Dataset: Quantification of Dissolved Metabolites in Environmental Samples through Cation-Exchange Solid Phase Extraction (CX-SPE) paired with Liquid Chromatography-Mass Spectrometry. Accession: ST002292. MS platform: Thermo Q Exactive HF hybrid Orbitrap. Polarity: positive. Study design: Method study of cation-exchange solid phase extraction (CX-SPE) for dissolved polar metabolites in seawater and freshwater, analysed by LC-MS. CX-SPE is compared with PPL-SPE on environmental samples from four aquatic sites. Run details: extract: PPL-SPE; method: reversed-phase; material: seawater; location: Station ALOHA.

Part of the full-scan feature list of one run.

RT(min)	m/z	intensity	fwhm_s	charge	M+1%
1.31	262.128	5.1e5	3	-	-
1.31	307.186	2.4e5	3	-	-
1.31	358.113	1.4e5	49	-	-
1.31	312.108	1.1e5	38	-	-
1.31	346.113	1.1e5	43	-	-
1.31	390.139	1.1e5	46	-	-
1.31	184.043	9.6e4	5	-	-
1.31	196.097	8.5e4	25	-	-
1.31	222.149	7.5e4	11	-	-
1.31	243.086	7.3e4	3	-	-
1.31	460.145	6.9e4	5	-	-
1.31	306.155	6.7e4	7	-	-
1.31	368.145	6.2e4	4	-	-
1.31	302.160	5.9e4	4	-	-
1.31	295.129	1.6e5	48	-	-
1.31	180.138	1.6e5	3	-	-
1.31	300.108	1.2e5	51	-	-
1.31	352.196	1.2e5	3	-	-
1.31	406.134	9.9e4	4	-	-
1.31	205.981	9.9e4	2	-	-
1.31	328.139	9.8e4	51	-	-
1.31	159.006	9.6e4	5	-	-
1.31	185.559	9.2e4	2	-	-
1.31	198.076	9.2e4	5	-	-
1.31	152.071	8.6e4	6	-	-
1.31	446.129	8.2e4	23	-	-
1.31	173.080	7.1e4	6	-	-
1.31	185.117	7.0e4	3	-	-
1.31	254.175	6.9e4	3	-	-
1.31	269.149	6.8e4	5	-	-
1.31	310.128	6.5e4	4	-	-
1.32	282.134	5.6e5	3	1	16
1.32	133.086	3.1e5	2	-	-
1.32	370.207	1.6e5	4	-	-
1.32	151.096	9.0e4	3	-	-
1.32	298.165	8.4e4	9	-	-
1.32	286.122	7.7e4	1	-	-
1.32	121.101	7.2e4	2	-	-
1.32	248.050	6.5e4	10	-	-
1.32	139.052	3.4e5	2	-	-
1.32	194.154	1.9e5	3	-	-
1.32	195.123	1.9e5	3	-	-
1.32	177.112	1.8e5	2	-	-
1.32	109.065	1.6e5	20	-	-
1.32	392.189	1.2e5	4	-	-
1.32	207.979	1.1e5	2	-	-
1.32	290.123	1.0e5	45	-	-
1.32	299.160	9.5e4	8	-	-
1.32	102.022	6.7e4	6	-	-
1.33	178.123	1.8e5	20	-	-
1.33	323.101	1.7e5	2	-	-
1.33	226.053	1.6e5	179	-	-
1.33	209.138	1.3e5	3	-	-
1.33	356.098	1.3e5	31	-	-
1.33	342.118	1.3e5	54	-	-
1.33	201.110	1.2e5	5	-	-
1.33	212.092	1.1e5	25	-	-
1.33	370.113	1.1e5	39	-	-
1.33	310.165	9.4e4	17	-	-
1.33	228.087	8.6e4	11	-	-
1.33	182.154	8.3e4	3	-	-
1.33	378.139	7.3e4	6	-	-
1.33	195.102	6.2e4	10	-	-
1.33	143.070	3.7e5	4	-	-
1.33	216.096	3.3e5	46	-	-
1.33	142.086	3.0e5	5	-	-
1.33	311.124	2.7e5	36	-	-
1.33	125.060	2.3e5	42	-	-
1.33	231.120	2.2e5	3	-	-
1.33	336.165	1.3e5	7	-	-
1.33	360.129	1.2e5	53	-	-
1.33	232.154	1.2e5	4	-	-
1.33	332.134	1.2e5	42	-	-
1.33	360.223	9.3e4	3	-	-
1.33	373.113	8.1e4	3	-	-
1.33	242.102	7.6e4	9	-	-
1.33	343.102	7.4e4	3	-	-
1.33	201.076	7.1e4	5	-	-
1.33	337.103	6.1e4	4	-	-
1.34	111.044	4.3e5	4	-	-
1.34	235.118	4.1e5	3	-	-
1.34	216.094	2.4e5	47	-	-
1.34	254.102	9.6e4	27	-	-
1.34	355.150	9.2e4	44	-	-
1.34	444.150	8.4e4	3	-	-
1.34	237.087	7.9e4	4	-	-
1.34	297.097	7.4e4	4	-	-
1.35	321.152	1.9e5	4	-	-
1.35	207.123	1.5e5	2	-	-
1.35	374.145	1.2e5	57	-	-
1.35	291.084	1.2e5	2	-	-
1.35	213.110	1.0e5	1	-	-
1.35	411.140	9.8e4	9	-	-
1.35	146.041	9.0e4	2	-	-
1.35	185.965	8.5e4	3	-	-
1.35	124.087	8.2e4	10	-	-
1.35	274.092	7.2e4	2	-	-
1.35	362.108	6.3e4	3	-	-
1.35	324.108	6.2e4	2	-	-
1.35	316.197	3.9e5	4	1	15
1.35	303.141	1.5e5	5	-	-
1.35	134.096	1.1e5	4	-	-
1.35	257.099	1.0e5	2	-	-
1.35	367.150	8.9e4	46	-	-
1.35	269.077	8.4e4	1	-	-
1.35	385.113	7.4e4	2	-	-
1.35	174.112	7.3e4	3	-	-
1.35	365.178	7.3e4	3	-	-
1.35	400.160	6.8e4	4	-	-
1.36	199.073	1.1e5	2	-	-
1.36	344.228	1.1e5	4	-	-
1.36	163.075	8.8e4	54	-	-
1.36	169.122	6.6e4	4	-	-
1.36	301.092	6.0e4	3	-	-
1.36	221.055	2.1e5	3	-	-
1.36	268.154	1.5e5	14	-	-
1.36	224.092	1.3e5	7	-	-
1.36	127.039	1.2e5	7	-	-
1.36	246.054	1.1e5	2	-	-
1.36	136.112	1.0e5	5	-	-
1.36	232.119	8.9e4	2	-	-
1.36	310.129	7.8e4	6	-	-
1.36	348.165	6.4e4	4	-	-
1.37	150.085	1.5e5	3	-	-
1.37	262.165	1.3e5	3	-	-
1.37	199.097	1.3e5	15	-	-
1.37	116.017	1.3e5	2	-	-
1.37	198.113	1.2e5	5	-	-
1.37	372.129	1.2e5	63	-	-
1.37	338.181	1.1e5	3	-	-
1.37	371.145	1.0e5	42	-	-
1.37	246.134	7.8e4	12	-	-
1.37	256.154	7.2e4	12	-	-
1.37	127.050	7.0e4	2	-	-
1.37	269.102	7.0e4	3	-	-
1.37	265.071	6.9e4	2	-	-
1.37	200.128	6.6e4	3	-	-
1.37	234.133	1.8e5	3	-	-
1.37	208.097	1.3e5	7	-	-
1.37	252.144	1.2e5	3	-	-
1.37	330.118	1.2e5	50	-	-
1.37	316.139	9.5e4	52	-	-
1.37	327.155	9.2e4	38	-	-
1.37	217.107	9.0e4	2	-	-
1.37	207.065	8.7e4	2	-	-
1.37	376.160	8.4e4	46	-	-
1.37	286.129	7.9e4	56	-	-
1.37	428.119	7.1e4	17	-	-
1.37	368.134	6.6e4	3	-	-
1.38	292.139	1.5e5	4	-	-
1.38	353.134	1.4e5	49	-	-
1.38	107.061	1.3e5	3	-	-
1.38	210.149	1.2e5	21	-	-
1.38	231.134	1.0e5	2	-	-
1.38	400.124	9.7e4	57	-	-
1.38	320.170	6.4e4	3	-	-
1.38	95.019	6.3e4	2	-	-
1.38	228.123	6.2e4	5	-	-
1.38	289.089	3.8e5	3	-	-
1.38	125.071	3.4e5	4	-	-
1.38	122.060	2.7e5	29	-	-
1.38	312.165	1.6e5	4	-	-
1.38	328.150	1.2e5	8	-	-
1.38	218.102	1.1e5	7	-	-
1.38	311.171	1.0e5	1	-	-
1.38	354.118	9.9e4	41	-	-
1.38	278.160	9.6e4	8	-	-
1.38	367.102	6.2e4	4	-	-
1.39	284.134	3.1e5	3	-	-
1.39	105.070	1.1e5	8	-	-
1.39	184.986	5.5e5	1	-	-
1.39	111.969	5.4e5	2	-	-
1.39	139.988	5.1e5	1	-	-
1.39	185.965	5.1e5	1	-	-
1.39	152.995	4.1e5	1	-	-
1.39	109.023	3.8e5	1	-	-
1.39	180.990	3.8e5	1	-	-
1.39	90.948	3.6e5	2	-	-
1.39	184.540	3.4e5	2	-	-
1.39	100.510	3.0e5	1	-	-
1.39	97.515	2.8e5	1	-	-
1.39	125.038	2.4e5	41	-	-
1.39	129.979	2.2e5	29	-	-
1.39	114.964	2.1e5	1	-	-
1.39	138.995	2.1e5	2	-	-
1.39	151.937	1.9e5	2	-	-
1.39	144.982	1.9e5	2	-	-
1.39	117.960	1.6e5	2	-	-
1.39	116.972	1.6e5	3	-	-
1.39	234.947	1.4e5	9	-	-
1.39	133.975	1.4e5	2	-	-
1.39	293.999	1.4e5	7	-	-
1.39	159.017	1.2e5	17	-	-
1.39	200.972	1.1e5	157	-	-
1.39	152.039	1.1e5	6	-	-
1.39	250.051	7.5e4	6	-	-
1.40	341.228	1.1e5	2	-	-
1.40	199.108	9.8e4	3	-	-
1.40	277.118	7.9e4	6	-	-
1.40	383.134	5.9e4	4	-	-
1.40	318.152	3.9e5	3	-	-
1.40	156.102	3.0e5	8	-	-
1.40	188.074	1.6e5	2	-	-
1.40	191.965	1.4e5	2	-	-
1.40	420.244	8.0e4	5	-	-
1.40	138.091	7.8e4	7	-	-
1.40	211.108	6.9e4	10	-	-
1.41	186.112	4.1e5	3	-	-
1.41	204.123	2.4e5	4	-	-
1.41	134.036	1.7e5	3	-	-
1.41	169.047	1.3e5	3	-	-
1.41	193.963	1.3e5	3	-	-
1.41	102.022	6.6e4	5	-	-
1.41	203.022	6.3e4	2	-	-
1.41	226.039	1.8e5	3	-	-
1.41	265.118	1.7e5	13	-	-
1.41	129.055	1.6e5	3	-	-
1.41	214.143	1.2e5	4	-	-
1.41	257.113	7.7e4	1	-	-
1.41	122.528	7.4e4	2	-	-
1.41	414.233	7.2e4	2	-	-
1.42	517.211	2.4e5	3	-	-
1.42	181.047	1.1e5	3	-	-
1.42	199.169	6.6e4	4	-	-
1.42	364.160	6.6e4	3	-	-
1.42	209.154	6.0e4	4	-	-
1.42	212.165	5.8e4	3	-	-
1.42	176.092	2.6e5	3	-	-
1.42	249.123	2.5e5	3	-	-
1.42	141.055	2.1e5	9	-	-
1.42	159.065	1.6e5	3	-	-
1.42	323.124	1.6e5	44	-	-
1.42	267.134	1.6e5	7	-	-
1.42	397.113	6.6e4	5	-	-
1.43	302.160	7.4e4	8	-	-
1.43	123.117	6.2e4	10	-	-
1.43	140.071	6.1e4	4	-	-
1.43	430.265	5.0e5	5	1	18
1.43	168.102	1.8e5	4	-	-
1.43	117.102	1.7e5	3	-	-
1.43	381.129	1.1e5	43	-	-
1.43	280.154	1.1e5	22	-	-
1.43	226.107	9.2e4	15	-	-
1.43	168.065	8.5e4	5	-	-
1.43	167.081	7.5e4	3	-	-
1.43	306.118	6.4e4	10	-	-
1.43	188.092	6.4e4	3	-	-
1.44	269.102	7.2e4	3	-	-
1.44	272.149	6.6e4	4	-	-
1.44	310.149	6.5e4	2	-	-
1.44	216.123	6.2e4	5	-	-
1.44	232.154	5.8e4	3	-	-
1.45	325.139	1.9e5	53	-	-
1.45	269.150	6.9e4	6	-	-
1.45	337.103	6.2e4	3	-	-
1.45	152.071	6.1e4	10	-	-
1.45	112.022	2.7e5	3	-	-
1.45	140.143	2.3e5	3	-	-
1.45	105.037	1.6e5	3	-	-
1.45	110.522	1.4e5	10	-	-
1.45	200.128	7.0e4	13	-	-
1.45	262.144	6.9e4	4	-	-
1.45	293.149	5.9e4	2	-	-
1.46	130.032	1.8e5	2	-	-
1.46	225.123	1.6e5	3	-	-
1.46	133.076	7.6e4	2	-	-
1.46	93.070	6.3e4	10	-	-
1.46	273.144	6.1e4	2	-	-
1.46	150.091	1.3e5	8	-	-
1.46	388.124	1.1e5	48	-	-
1.46	243.134	1.0e5	3	-	-
1.46	181.086	1.0e5	14	-	-
1.46	298.201	6.2e4	2	-	-
1.47	139.087	4.5e5	3	-	-
1.47	358.243	3.8e5	3	-	-
1.47	229.118	1.3e5	3	-	-
1.47	121.076	7.3e4	1	-	-
1.47	160.097	6.6e4	3	-	-
1.47	248.113	1.1e5	11	-	-
1.47	222.149	6.4e4	3	-	-
1.48	402.140	1.2e5	61	-	-
1.48	185.081	1.1e5	22	-	-
1.48	362.145	1.0e5	45	-	-
1.48	232.119	8.9e4	9	-	-
1.48	230.139	6.7e4	3	-	-
1.48	310.129	6.4e4	8	-	-
1.48	257.102	6.4e4	4	-	-
1.48	238.165	4.8e5	2	-	-
1.48	193.107	4.3e5	3	-	-
1.48	210.134	4.0e5	2	-	-
1.48	482.227	2.0e5	3	-	-
1.48	127.075	1.9e5	48	-	-
1.48	248.149	1.0e5	3	-	-
1.48	210.113	8.4e4	12	-	-
1.48	487.182	8.2e4	2	-	-
1.48	195.088	7.2e4	15	-	-
1.48	321.145	6.9e4	7	-	-
1.48	460.145	6.2e4	9	-	-
1.49	195.063	9.2e4	4	-	-
1.49	155.993	6.8e4	11	-	-
1.49	160.039	6.2e4	6	-	-
1.49	159.006	5.9e4	3	-	-
1.49	281.150	1.3e5	9	-	-
1.49	211.058	9.0e4	1	-	-
1.49	218.138	7.9e4	2	-	-
1.49	177.968	7.9e4	2	-	-
1.49	251.139	7.9e4	10	-	-
1.49	213.925	6.6e4	2	-	-
1.49	180.066	6.6e4	3	-	-
1.49	379.150	6.5e4	2	-	-
1.49	166.050	6.5e4	3	-	-
1.49	241.104	5.9e4	2	-	-
1.50	193.061	1.0e5	2	-	-
1.50	175.971	8.5e4	2	-	-
1.50	171.065	1.1e5	4	-	-
1.50	395.145	6.5e4	14	-	-
1.51	344.191	3.8e5	3	-	-
1.51	349.147	1.7e5	2	-	-
1.51	386.145	1.2e5	85	-	-
1.51	327.165	1.0e5	2	-	-
1.51	296.113	9.2e4	23	-	-
1.51	290.160	8.9e4	32	-	-
1.51	306.191	8.4e4	3	-	-
1.51	264.159	6.7e4	16	-	-
1.51	216.095	2.8e5	8	-	-
1.51	169.086	1.4e5	18	-	-
1.51	266.175	1.3e5	6	-	-
1.51	292.154	1.1e5	12	-	-
1.51	188.966	1.0e5	3	-	-
1.51	190.964	9.9e4	2	-	-
1.51	307.186	8.8e4	3	-	-
1.51	240.087	8.3e4	12	-	-
1.51	222.566	7.4e4	3	-	-
1.51	292.139	6.9e4	4	-	-
1.51	411.140	6.5e4	3	-	-
1.51	420.150	6.5e4	10	-	-
1.51	206.154	6.3e4	7	-	-
1.51	192.102	5.9e4	4	-	-
1.52	170.027	3.1e5	6	-	-
1.52	228.105	9.0e4	125	-	-
1.52	266.102	6.9e4	6	-	-
1.52	204.123	6.0e4	2	-	-
1.52	372.223	1.4e5	5	-	-
1.52	264.123	1.1e5	5	-	-
1.52	327.107	8.5e4	62	-	-
1.52	324.181	7.4e4	6	-	-
1.52	418.171	6.8e4	14	-	-
1.52	252.159	6.7e4	13	-	-
1.52	294.170	6.7e4	10	-	-
1.52	195.123	6.4e4	2	-	-
1.53	205.107	1.5e5	3	-	-
1.53	181.097	1.0e5	14	-	-
1.53	195.149	8.7e4	3	-	-
1.53	141.006	7.4e4	8	-	-
1.53	397.113	7.2e4	5	-	-
1.53	406.134	6.6e4	13	-	-
1.53	235.144	5.9e4	1	-	-
1.54	246.134	8.2e4	5	-	-
1.54	201.110	7.1e4	3	-	-
1.54	195.102	6.6e4	4	-	-
1.54	219.113	6.0e4	3	-	-
1.54	390.233	5.1e5	6	1	18
1.54	242.102	8.9e4	16	-	-
1.54	220.133	8.0e4	18	-	-
1.54	418.265	7.9e4	6	-	-
1.54	103.076	7.9e4	3	-	-
1.54	179.070	6.6e4	31	-	-
1.54	252.144	5.8e4	2	-	-
1.55	223.118	3.4e5	4	-	-
1.55	203.091	1.7e5	3	-	-
1.55	293.149	1.3e5	4	-	-
1.55	182.154	7.3e4	6	-	-
1.55	374.108	5.9e4	5	-	-
1.55	308.170	1.5e5	4	-	-
1.55	395.189	1.1e5	7	-	-
1.55	194.154	9.6e4	4	-	-
1.55	165.055	6.4e4	3	-	-
1.55	256.118	6.4e4	5	-	-
1.56	377.178	1.1e5	7	-	-
1.56	346.150	1.1e5	60	-	-
1.56	223.107	9.3e4	6	-	-
1.56	184.170	2.0e5	172	-	-
1.56	172.097	1.0e5	22	-	-
1.56	430.265	8.5e4	2	-	-
1.56	313.092	7.4e4	6	-	-
1.56	98.097	6.0e4	9	-	-
1.57	370.207	8.0e4	3	-	-
1.57	309.108	3.4e5	4	-	-
1.57	141.091	2.9e5	4	-	-
1.57	149.117	1.7e5	3	-	-
1.57	310.186	1.4e5	3	-	-
1.57	194.175	1.3e5	3	-	-
1.57	504.301	8.5e4	5	-	-
1.58	171.099	5.0e5	4	-	-
1.58	305.171	7.2e4	2	-	-
1.58	113.096	2.0e5	3	-	-
1.58	344.134	1.1e5	45	-	-
1.58	282.170	8.0e4	25	-	-
1.58	295.092	6.0e4	2	-	-
1.59	110.060	1.6e5	13	-	-
